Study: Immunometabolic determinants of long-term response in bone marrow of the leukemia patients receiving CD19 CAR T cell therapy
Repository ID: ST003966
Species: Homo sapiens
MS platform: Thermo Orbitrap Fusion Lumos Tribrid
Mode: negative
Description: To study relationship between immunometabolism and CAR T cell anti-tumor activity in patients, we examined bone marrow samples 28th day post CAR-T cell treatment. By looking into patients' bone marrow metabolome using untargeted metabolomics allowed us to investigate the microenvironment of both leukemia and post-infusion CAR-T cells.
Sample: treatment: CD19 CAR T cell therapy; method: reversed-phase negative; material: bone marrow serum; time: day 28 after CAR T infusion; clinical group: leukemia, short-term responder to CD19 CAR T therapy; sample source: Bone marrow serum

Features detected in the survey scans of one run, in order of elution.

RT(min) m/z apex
0.04 562.7270 1.1e6
0.04 123.9465 1.1e6
0.04 599.7175 8.4e5
0.04 708.6580 7.7e5
0.04 404.8465 7.1e5
0.04 191.9318 5.3e5
0.04 466.8169 5.3e5
0.04 414.8017 4.5e5
0.04 415.8008 3.9e5
0.04 147.9390 3.4e5
0.04 780.5878 3.2e5
0.04 408.8233 3.1e5
0.04 561.7309 2.9e5
0.04 618.7648 2.6e5
0.04 597.7217 2.4e5
0.04 388.8414 2.3e5
0.04 654.6790 2.3e5
0.04 487.7672 2.3e5
0.04 102.9336 2.3e5
0.04 612.7480 2.2e5
0.04 707.6613 2.1e5
0.04 454.7891 2.1e5
0.04 150.9157 2.1e5
0.04 475.7801 2.1e5
0.04 336.8397 2.0e5
0.04 544.6904 2.0e5
0.04 312.8410 1.9e5
0.05 258.9158 5.2e5
0.05 342.8713 3.7e5
0.05 318.8676 3.6e5
0.05 343.8703 2.9e5
0.05 270.8661 1.9e5
0.06 326.8302 1.2e6
0.06 320.8866 5.3e5
0.06 105.9359 4.6e5
0.06 472.7607 2.9e5
0.07 328.8276 4.0e5
0.07 472.8338 2.6e5
0.08 348.8435 2.4e5
0.08 667.7051 2.4e5
0.08 346.8664 2.1e5
0.09 601.7178 2.5e5
0.09 138.9069 2.2e5
0.09 464.7984 1.9e5
0.11 180.8997 1.0e6
0.11 136.9098 6.3e5
0.11 521.7738 5.8e5
0.11 455.7870 3.7e5
0.11 466.7947 3.1e5
0.11 494.7904 3.1e5
0.11 451.7914 2.7e5
0.11 420.7900 2.5e5
0.11 385.8332 2.3e5
0.11 607.7252 2.1e5
0.12 290.8538 4.1e5
0.12 182.8967 3.3e5
0.14 170.8709 2.0e5
0.15 132.8679 8.0e5
0.15 136.8629 2.6e5
0.17 134.8654 6.4e5
0.17 263.8660 2.0e5
0.17 496.7890 1.9e5
0.18 370.7915 1.9e5
0.19 498.7841 8.6e5
0.20 461.7947 5.0e5
0.20 375.8434 4.8e5
0.20 305.8609 4.2e5
0.20 469.7813 3.9e5
0.20 192.9288 3.1e5
0.20 297.8274 2.8e5
0.21 309.8567 3.8e5
0.24 180.9735 5.4e5
0.24 178.9779 4.5e5
0.24 407.7816 3.4e5
0.24 162.8935 2.8e5
0.24 348.8608 1.8e5
0.25 500.7837 2.8e5
0.25 159.8939 1.9e5
0.28 118.9269 3.0e5
0.28 197.9025 2.8e5
0.31 115.9208 7.3e5
0.31 233.9309 6.6e5
0.31 209.9268 4.0e5
0.31 129.0558 2.0e5
0.37 151.0708 4.8e5
0.37 118.9269 3.4e5
0.37 190.8885 2.0e5
0.38 114.9342 5.2e5
0.38 350.8585 2.9e5
0.38 160.8928 2.0e5
0.39 101.9411 6.4e5
0.39 236.9290 4.8e5
0.39 163.9415 2.6e5
0.39 353.8559 1.9e5
0.40 129.9364 8.5e5
0.40 173.9262 6.6e5
0.41 227.8945 4.5e5
0.42 216.8537 2.8e5
0.43 215.8685 7.1e5
0.43 163.8975 2.0e5
0.44 420.8415 4.8e5
0.46 217.8656 4.5e5
0.46 135.9021 4.5e5
0.46 125.8732 2.9e5
0.46 127.8703 1.8e5
0.48 119.9075 2.7e5
0.48 342.8250 2.1e5
0.49 389.8644 1.9e5
0.54 144.9235 8.7e5
0.54 378.7785 3.2e5
0.54 154.9466 2.5e5
0.54 311.8336 1.9e5
0.54 171.9412 1.9e5
0.55 315.8640 1.2e6
0.55 261.8509 1.2e6
0.55 200.9332 5.1e5
0.55 329.8386 2.1e5
0.55 432.7918 1.8e5
0.55 313.8688 1.8e5
0.56 239.9030 1.3e6
0.56 206.9727 6.2e5
0.56 224.8613 5.4e5
0.56 285.9085 4.1e5
0.56 356.8306 3.4e5
0.57 114.9517 6.2e5
0.57 134.8947 4.1e5
0.57 383.8515 3.2e5
0.57 188.9077 2.5e5
0.62 152.1169 2.1e5
0.64 100.9337 9.6e5
0.67 170.9416 1.2e6
0.69 197.9403 6.6e5
0.71 248.9188 4.2e5
0.74 199.9363 4.4e5
0.74 278.8741 2.2e5
0.75 196.9411 7.2e5
0.76 172.9372 1.1e6
0.76 205.8397 4.6e5
0.77 207.8368 4.1e5
0.77 202.9133 2.6e5
0.78 142.9466 3.7e5
0.79 158.9783 1.2e6
0.81 304.9089 1.9e5
0.82 306.9092 2.6e5
0.82 314.9142 1.8e5
0.83 146.9612 4.2e5
0.83 466.8342 3.2e5
0.84 148.9498 4.6e5
0.84 429.8445 3.1e5
0.84 405.8643 3.0e5
0.84 246.9597 2.7e5
0.84 229.8743 2.6e5
0.85 312.9170 8.6e5
0.85 365.8853 6.2e5
0.85 230.9089 5.0e5
0.85 328.8944 4.5e5
0.85 402.9170 4.4e5
0.85 389.8865 4.0e5
0.85 246.8865 3.1e5
0.85 304.9141 2.8e5
0.85 418.8940 1.8e5
0.86 164.9273 2.3e5
0.86 262.9300 2.3e5
0.87 343.8936 4.3e5
0.87 356.9239 3.3e5
0.87 380.9042 2.6e5
0.87 121.0444 2.5e5
0.87 340.9464 2.5e5
0.87 457.8742 2.0e5
0.87 396.8818 1.9e5
0.88 132.9235 7.2e5
0.88 408.9342 5.7e5
0.88 411.8813 4.1e5
0.88 424.9117 3.7e5
0.88 448.8922 3.1e5
0.88 266.9238 2.2e5
0.88 303.9136 2.1e5
0.89 371.9009 1.3e6
0.89 402.8990 1.0e6
0.89 242.9435 9.0e5
0.89 310.9311 6.6e5
0.89 184.9160 3.5e5
0.89 696.8596 2.5e5
0.89 488.8286 2.1e5
0.90 439.8888 1.3e6
0.90 514.8930 1.2e6
0.90 378.9181 1.2e6
0.90 507.8759 1.2e6
0.90 650.8684 1.1e6
0.90 538.8748 1.0e6
0.90 446.9059 1.0e6
0.90 470.8865 9.0e5
0.90 643.8514 7.9e5
0.90 575.8635 7.7e5
0.90 410.8607 6.6e5
0.90 478.8480 6.0e5
0.90 342.8727 5.9e5
0.90 394.8909 5.2e5
0.90 546.8352 5.0e5
0.90 501.8628 4.1e5
0.90 568.9026 4.0e5
0.90 396.8913 3.4e5
0.90 274.8852 3.0e5
0.90 433.8750 2.9e5
0.90 680.8834 2.8e5
0.90 764.8456 2.7e5
0.90 668.8405 2.7e5
0.90 637.8383 2.6e5
0.90 569.8502 2.5e5
0.90 736.8281 2.1e5
0.90 462.8787 1.8e5
0.91 582.8806 1.2e6
0.91 838.8532 1.2e6
0.91 718.8556 1.1e6
0.91 786.8428 8.8e5
0.91 854.8298 8.0e5
0.91 906.8410 7.6e5
0.91 711.8384 6.5e5
0.91 779.8248 5.6e5
0.91 614.8234 4.9e5
0.91 922.3183 4.4e5
0.91 682.8108 3.7e5
0.91 990.8054 3.7e5
0.91 886.7727 3.6e5
0.91 954.7603 3.5e5
0.91 788.8436 3.4e5
0.91 847.8115 3.2e5
0.91 716.8423 3.1e5
0.91 818.7859 3.0e5
0.91 669.8480 2.8e5
0.91 720.8563 2.7e5
0.91 750.7987 2.6e5
0.91 512.8770 2.5e5
0.91 734.8287 2.5e5
0.91 858.3396 2.5e5
0.91 802.8153 2.4e5
0.91 485.0354 2.2e5
0.91 530.8662 2.1e5
0.91 632.9251 2.0e5
0.91 915.7971 2.0e5
0.92 781.8637 1.2e6
0.92 849.8509 1.1e6
0.92 857.8382 1.0e6
0.92 713.8763 9.9e5
0.92 883.8444 9.9e5
0.92 823.8449 8.9e5
0.92 755.8575 8.7e5
0.92 789.8511 8.5e5
0.92 925.8262 7.3e5
0.92 679.8824 7.3e5
0.92 891.8321 6.5e5
0.92 721.8638 6.5e5
0.92 687.8705 6.3e5
0.92 748.3709 5.6e5
0.92 959.8193 5.5e5
0.92 850.3527 5.1e5
0.92 993.8137 4.8e5
0.92 820.3372 4.7e5
0.92 854.3315 4.4e5
0.92 786.3440 4.1e5
0.92 756.3589 3.9e5
0.92 752.3500 3.9e5
0.92 888.3255 3.8e5
0.92 918.3399 3.8e5
0.92 831.8319 3.6e5
0.92 653.8778 3.4e5
0.92 1014.7984 3.2e5
0.92 737.8350 3.0e5
0.92 839.8176 3.0e5
0.92 1189.7858 2.8e5
0.92 598.8545 2.8e5
0.92 718.3563 2.6e5
0.92 703.8425 2.5e5
0.92 722.3659 2.3e5
0.92 729.8510 2.2e5
0.93 917.8384 1.0e6
0.93 1019.8199 9.3e5
0.93 567.9055 6.5e5
0.93 178.2988 5.8e5
0.93 816.3588 5.3e5
0.93 1053.8123 4.7e5
0.93 952.3328 3.8e5
0.93 1027.8074 3.7e5
0.93 824.3467 3.7e5
0.93 899.8189 3.6e5
0.93 797.8381 3.5e5
0.93 805.8234 3.5e5
0.93 1061.8015 3.3e5
0.93 790.3533 3.3e5
0.93 986.3271 3.3e5
0.93 763.8442 3.2e5
0.93 771.8294 3.0e5
0.93 1129.7886 2.8e5
0.93 784.8306 2.7e5
0.93 933.8139 2.6e5
0.93 926.3266 2.5e5
0.93 956.3116 2.4e5
0.93 1054.3158 2.4e5
0.93 1058.7934 2.4e5
0.93 960.3199 2.2e5
0.94 951.8319 9.3e5
0.94 1062.8021 3.9e5
0.94 645.8888 3.5e5
0.94 1121.7983 3.4e5
0.94 1020.3211 3.2e5
0.94 1197.7728 2.3e5
0.94 1103.7833 2.2e5
0.94 711.8736 3.5e5
0.94 865.8252 3.5e5
0.94 881.8418 2.6e5
0.94 360.9743 2.2e5
0.96 878.8216 7.8e5
0.96 314.9327 7.0e5
0.96 756.9861 6.4e5
0.96 985.8254 6.2e5
0.96 964.3335 5.0e5
0.96 974.8287 4.6e5
0.96 654.8703 3.7e5
0.96 724.8127 3.4e5
0.96 994.8130 3.2e5
0.97 1336.7591 1.2e6
0.97 1046.7901 9.8e5
0.97 775.3427 6.2e5
0.97 1042.8166 5.6e5
0.97 790.8485 4.6e5
0.97 1223.7816 4.4e5
0.97 246.9449 4.2e5
0.97 518.8948 3.4e5
0.97 1156.1289 3.4e5
0.97 606.9957 3.2e5
0.97 978.8861 2.9e5
0.97 674.9830 2.7e5
0.97 1082.7887 2.4e5
0.97 878.9448 2.4e5
0.98 1087.4727 1.2e6
0.98 1092.7975 1.2e6
0.98 1110.1353 1.2e6
0.98 1107.2934 1.0e6
0.98 623.3940 9.9e5
0.98 1276.7601 9.7e5
0.98 1160.7843 9.5e5
0.98 1141.2862 9.4e5
0.98 1042.4833 7.7e5
0.98 974.1604 7.3e5
0.98 1183.4468 7.0e5
0.98 1370.7529 6.7e5
0.98 997.1585 6.5e5
0.98 774.9234 6.5e5
0.98 951.4978 6.5e5
0.98 1025.1455 6.5e5
0.98 877.3238 6.4e5
0.98 1155.7943 6.0e5
0.98 1223.4455 5.6e5
0.98 1065.4792 5.6e5
0.98 1228.7720 5.6e5
0.98 824.9733 5.3e5
0.98 1404.7469 5.2e5
0.98 1070.8028 5.0e5
0.98 1115.2794 5.0e5
0.98 1020.1542 4.9e5
0.98 1052.7980 4.8e5
0.98 722.8600 4.6e5
0.98 813.8544 4.5e5
0.98 858.8354 4.5e5
0.98 842.9110 4.4e5
0.98 910.8985 4.4e5
0.98 1143.4487 4.3e5
0.98 1116.1280 4.1e5
0.98 1303.2679 4.1e5
0.98 1098.1216 4.0e5
0.98 892.9601 3.7e5
0.98 1251.7612 3.2e5
0.98 494.9116 3.0e5
0.98 110.7589 2.9e5
0.98 934.1618 2.7e5
0.98 1472.7370 2.5e5
0.98 417.0485 2.2e5
0.98 1019.4856 1.3e6
0.98 1242.7661 1.2e6
0.98 1073.2991 1.2e6
0.98 1070.1346 1.2e6
0.98 1039.3060 1.1e6
0.98 665.3749 1.1e6
0.98 1216.7591 1.0e6
0.98 1201.2867 9.7e5
0.98 1175.2802 9.3e5
0.98 1114.7779 9.1e5
0.98 1065.1449 8.8e5
0.98 1110.4702 7.3e5
0.98 843.3303 6.9e5
0.98 1178.1231 6.9e5
0.98 1206.1094 6.8e5
0.98 1182.7656 5.9e5
0.98 688.9988 5.6e5
0.98 1243.2668 5.2e5
0.98 1184.1159 5.2e5
0.98 621.0112 5.1e5
0.98 707.3560 5.1e5
0.98 1284.7463 5.1e5
0.98 1138.4569 4.8e5
